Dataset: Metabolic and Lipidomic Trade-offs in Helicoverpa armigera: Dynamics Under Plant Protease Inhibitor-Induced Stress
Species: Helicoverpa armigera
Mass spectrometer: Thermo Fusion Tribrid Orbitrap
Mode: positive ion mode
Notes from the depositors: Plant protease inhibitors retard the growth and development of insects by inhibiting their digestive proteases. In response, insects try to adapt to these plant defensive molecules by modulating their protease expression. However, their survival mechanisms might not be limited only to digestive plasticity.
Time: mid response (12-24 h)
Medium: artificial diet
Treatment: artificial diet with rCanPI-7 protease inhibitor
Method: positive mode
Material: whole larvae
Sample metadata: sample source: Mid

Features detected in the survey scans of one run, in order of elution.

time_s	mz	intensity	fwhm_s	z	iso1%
430	577.479	2.2e5	22	-	-
430	257.225	2.1e5	13	1	25
430	804.548	2.1e5	27	1	36
430	719.514	2.0e5	9	1	30
430	774.524	2.0e5	37	1	38
430	697.532	1.7e5	13	1	42
430	461.371	1.7e5	9	-	-
430	310.308	1.6e5	15	1	24
430	638.495	1.6e5	38	1	46
430	434.343	1.4e5	9	1	37
430	578.483	1.3e5	15	-	-
430	522.352	1.3e5	38	-	-
430	681.491	1.2e5	9	2	84
430	365.103	1.2e5	27	-	-
430	269.225	1.1e5	11	-	-
430	962.628	9.8e4	31	1	46
430	329.318	9.4e4	13	-	-
430	407.364	9.4e4	18	-	-
430	796.506	9.0e4	11	1	50
430	544.335	8.7e4	24	-	-
430	741.496	8.3e4	9	1	62
430	255.209	7.8e4	9	-	-
430	313.287	7.7e4	7	-	-
430	231.209	7.4e4	9	-	-
430	379.246	7.4e4	31	-	-
430	818.489	7.3e4	9	-	-
430	422.300	7.1e4	67	-	-
430	662.495	7.0e4	22	-	-
430	655.449	6.9e4	11	-	-
430	632.455	6.6e4	27	-	-
430	425.375	6.5e4	11	-	-
430	261.220	6.3e4	22	-	-
430	306.850	6.2e4	92	-	-
430	578.415	6.2e4	17	-	-
430	517.470	6.1e4	38	-	-
430	563.425	5.9e4	11	-	-
430	627.500	5.9e4	37	-	-
430	448.375	5.8e4	11	-	-
430	229.194	5.8e4	11	-	-
430	736.487	5.5e4	22	-	-
430	340.346	5.4e4	22	-	-
430	607.452	5.4e4	16	-	-
430	287.235	5.2e4	11	-	-
430	597.446	5.0e4	29	-	-
430	347.329	4.9e4	7	-	-
430	705.487	4.8e4	22	-	-
430	645.409	4.8e4	13	-	-
430	788.503	4.8e4	24	-	-
430	612.517	4.5e4	13	-	-
430	817.515	4.2e4	26	-	-
432	462.391	8.2e5	15	1	29
432	818.527	3.6e5	13	1	42
432	283.240	2.0e5	11	-	-
432	633.467	2.0e5	13	1	51
432	701.505	1.6e5	11	1	55
432	275.235	1.2e5	11	-	-
432	456.423	9.7e4	18	-	-
432	659.979	9.0e4	11	2	44
432	639.454	8.1e4	9	-	-
432	723.486	7.5e4	9	-	-
432	301.251	7.5e4	11	-	-
432	259.240	6.5e4	9	-	-
432	327.302	5.3e4	9	-	-
432	357.326	5.1e4	13	-	-
432	273.219	5.0e4	11	-	-
432	243.209	4.9e4	11	-	-
432	289.251	4.4e4	11	-	-
432	792.473	4.3e4	13	-	-
432	778.534	4.2e4	35	-	-
433	796.544	9.1e5	22	1	52
433	525.295	2.8e5	11	1	32
433	679.522	2.0e5	18	1	42
433	745.530	1.8e5	13	1	46
433	966.624	1.7e5	13	1	62
433	593.282	1.4e5	9	1	26
433	558.433	1.3e5	11	1	33
433	971.580	1.2e5	9	1	54
433	699.488	1.1e5	11	1	42
433	767.512	1.0e5	11	-	-
433	661.270	7.7e4	13	-	-
433	589.442	7.7e4	38	1	27
433	357.299	6.3e4	15	-	-
433	652.511	5.5e4	38	-	-
433	434.383	4.1e4	11	-	-
435	478.420	4.5e5	17	1	34
435	723.548	3.0e5	13	1	45
435	791.558	2.8e5	35	1	24
435	677.506	1.8e5	17	1	48
435	637.465	1.6e5	11	2	51
435	748.508	7.9e4	35	-	-
435	342.334	6.4e4	15	-	-
435	582.469	5.7e4	11	-	-
435	834.578	5.6e4	40	-	-
435	456.409	4.9e4	9	-	-
435	754.498	4.2e4	27	-	-
437	794.529	4.5e5	26	-	-
437	606.469	6.4e4	24	1	40
437	754.543	5.2e4	24	-	-
439	449.282	3.3e5	20	1	26
439	397.269	8.2e4	18	-	-
